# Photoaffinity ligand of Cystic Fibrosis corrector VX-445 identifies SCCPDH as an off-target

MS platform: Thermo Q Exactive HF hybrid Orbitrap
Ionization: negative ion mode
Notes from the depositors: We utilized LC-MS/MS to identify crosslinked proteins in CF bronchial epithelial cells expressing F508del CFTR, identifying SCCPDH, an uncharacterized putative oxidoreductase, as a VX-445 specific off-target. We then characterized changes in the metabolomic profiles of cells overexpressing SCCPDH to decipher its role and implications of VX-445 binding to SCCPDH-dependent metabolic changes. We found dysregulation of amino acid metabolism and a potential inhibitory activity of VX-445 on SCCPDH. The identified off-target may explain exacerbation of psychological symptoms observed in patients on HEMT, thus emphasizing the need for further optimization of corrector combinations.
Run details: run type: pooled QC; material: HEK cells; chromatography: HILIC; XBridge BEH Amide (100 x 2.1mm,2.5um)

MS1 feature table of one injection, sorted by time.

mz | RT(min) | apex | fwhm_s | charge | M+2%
506.098 | 7.84 | 4.8e4 | 7 | - | -
146.014 | 7.84 | 3.9e4 | 7 | - | -
343.995 | 7.84 | 3.9e4 | 6 | - | -
365.005 | 7.84 | 2.9e4 | 10 | - | -
346.056 | 7.84 | 2.7e4 | 8 | - | -
463.022 | 7.84 | 2.7e4 | 6 | - | -
451.003 | 7.84 | 2.7e4 | 9 | - | -
303.055 | 7.84 | 2.7e4 | 7 | - | -
372.995 | 7.84 | 2.6e4 | 9 | - | -
513.019 | 7.84 | 2.4e4 | 7 | - | -
145.610 | 7.84 | 6.9e4 | 5 | - | -
146.482 | 7.84 | 6.2e4 | 4 | - | -
74.025 | 7.84 | 4.9e4 | 9 | - | -
469.030 | 7.84 | 3.0e4 | 6 | - | -
232.931 | 7.84 | 2.9e4 | 15 | - | -
286.974 | 7.85 | 1.3e5 | 9 | - | -
187.941 | 7.85 | 6.3e4 | 16 | - | -
171.006 | 7.85 | 3.9e4 | 6 | - | -
146.035 | 7.85 | 2.9e4 | 8 | - | -
331.022 | 7.85 | 2.7e4 | 11 | - | -
168.027 | 7.86 | 8.0e4 | 11 | - | -
285.000 | 7.86 | 4.4e4 | 10 | - | -
399.009 | 7.86 | 3.0e4 | 16 | - | -
331.055 | 7.86 | 3.0e4 | 7 | - | -
444.995 | 7.86 | 2.9e4 | 7 | - | -
417.000 | 7.86 | 2.6e4 | 14 | - | -
302.990 | 7.86 | 2.6e4 | 13 | - | -
459.011 | 7.86 | 2.4e4 | 3 | - | -
414.079 | 7.87 | 9.4e4 | 4 | 1 | -
436.060 | 7.87 | 4.1e4 | 5 | - | -
220.988 | 7.89 | 3.8e4 | 10 | - | -
491.094 | 7.89 | 3.3e4 | 3 | - | -
415.041 | 7.89 | 3.2e4 | 5 | - | -
132.867 | 7.89 | 1.4e5 | 10 | - | -
131.045 | 7.90 | 8.8e4 | 1 | - | -
243.027 | 7.90 | 3.3e4 | 6 | - | -
231.023 | 7.90 | 3.5e4 | 5 | - | -
236.015 | 7.91 | 2.7e4 | 5 | - | -
963.988 | 7.92 | 2.8e4 | 6 | 2 | -
403.149 | 7.93 | 7.2e4 | 5 | 1 | -
132.867 | 7.94 | 1.7e5 | 6 | - | -
963.487 | 7.94 | 2.9e4 | 7 | - | -
217.083 | 7.96 | 4.8e4 | 4 | - | -
135.029 | 7.96 | 1.2e5 | 2 | - | -
113.035 | 7.97 | 4.5e4 | 5 | - | -
354.073 | 7.97 | 3.6e4 | 6 | - | -
95.025 | 7.97 | 3.1e4 | 27 | - | -
199.033 | 7.97 | 2.8e4 | 6 | - | -
370.088 | 7.97 | 5.0e4 | 6 | 1 | -
213.017 | 7.98 | 2.8e4 | 8 | - | -
106.040 | 7.99 | 6.5e4 | 1 | - | -
96.969 | 8.00 | 1.4e5 | 4 | - | -
195.008 | 8.00 | 1.0e5 | 5 | - | -
88.040 | 8.00 | 2.7e4 | 6 | - | -
135.029 | 8.02 | 8.2e4 | 8 | - | -
359.169 | 8.04 | 3.2e4 | 5 | - | -
133.013 | 8.05 | 1.9e5 | 7 | - | -
162.838 | 8.05 | 3.2e4 | 9 | - | -
160.841 | 8.07 | 3.1e4 | 10 | - | -
146.965 | 8.08 | 5.5e4 | 9 | - | -
383.115 | 8.11 | 6.8e4 | 6 | 1 | -
242.076 | 8.11 | 2.5e4 | 4 | - | -
174.088 | 8.12 | 1.2e5 | 5 | 1 | -
378.098 | 8.12 | 3.1e4 | 5 | - | -
131.082 | 8.12 | 1.4e5 | 5 | - | -
203.067 | 8.13 | 3.7e4 | 6 | - | -
132.867 | 8.14 | 1.7e5 | 11 | - | -
238.994 | 8.18 | 5.1e4 | 4 | - | -
282.036 | 8.18 | 3.4e4 | 4 | - | -
365.004 | 8.18 | 3.0e4 | 5 | - | -
343.020 | 8.19 | 1.3e5 | 4 | 1 | -
386.062 | 8.19 | 7.1e4 | 3 | - | -
500.073 | 8.21 | 4.7e4 | 5 | 1 | -
543.115 | 8.21 | 2.4e4 | 3 | - | -
686.143 | 8.24 | 4.4e4 | 7 | - | -
304.758 | 8.24 | 4.1e4 | 2 | - | -
307.403 | 8.24 | 4.1e4 | 1 | - | -
417.000 | 8.24 | 2.5e4 | 18 | - | -
399.010 | 8.25 | 3.9e4 | 17 | - | -
349.013 | 8.25 | 4.8e4 | 15 | - | -
920.247 | 8.25 | 4.7e4 | 4 | - | -
317.006 | 8.25 | 4.7e4 | 14 | - | -
381.019 | 8.25 | 3.3e4 | 14 | - | -
305.979 | 8.26 | 3.5e4 | 7 | - | -
406.002 | 8.26 | 2.6e4 | 5 | - | -
306.060 | 8.26 | 1.6e5 | 3 | - | -
131.045 | 8.26 | 3.2e4 | 10 | - | -
384.994 | 8.27 | 2.6e4 | 14 | - | -
441.020 | 8.27 | 2.4e4 | 14 | - | -
635.144 | 8.28 | 1.7e5 | 8 | 1 | 13
331.022 | 8.28 | 3.5e4 | 11 | - | -
481.013 | 8.28 | 3.2e4 | 14 | - | -
111.008 | 8.28 | 2.8e4 | 4 | - | -
476.074 | 8.29 | 6.9e4 | 5 | - | -
447.006 | 8.29 | 6.6e4 | 8 | - | -
168.981 | 8.29 | 5.0e4 | 9 | - | -
185.006 | 8.29 | 4.2e4 | 10 | - | -
211.006 | 8.29 | 4.0e4 | 9 | - | -
254.078 | 8.29 | 3.6e4 | 7 | - | -
474.059 | 8.29 | 3.4e4 | 6 | - | -
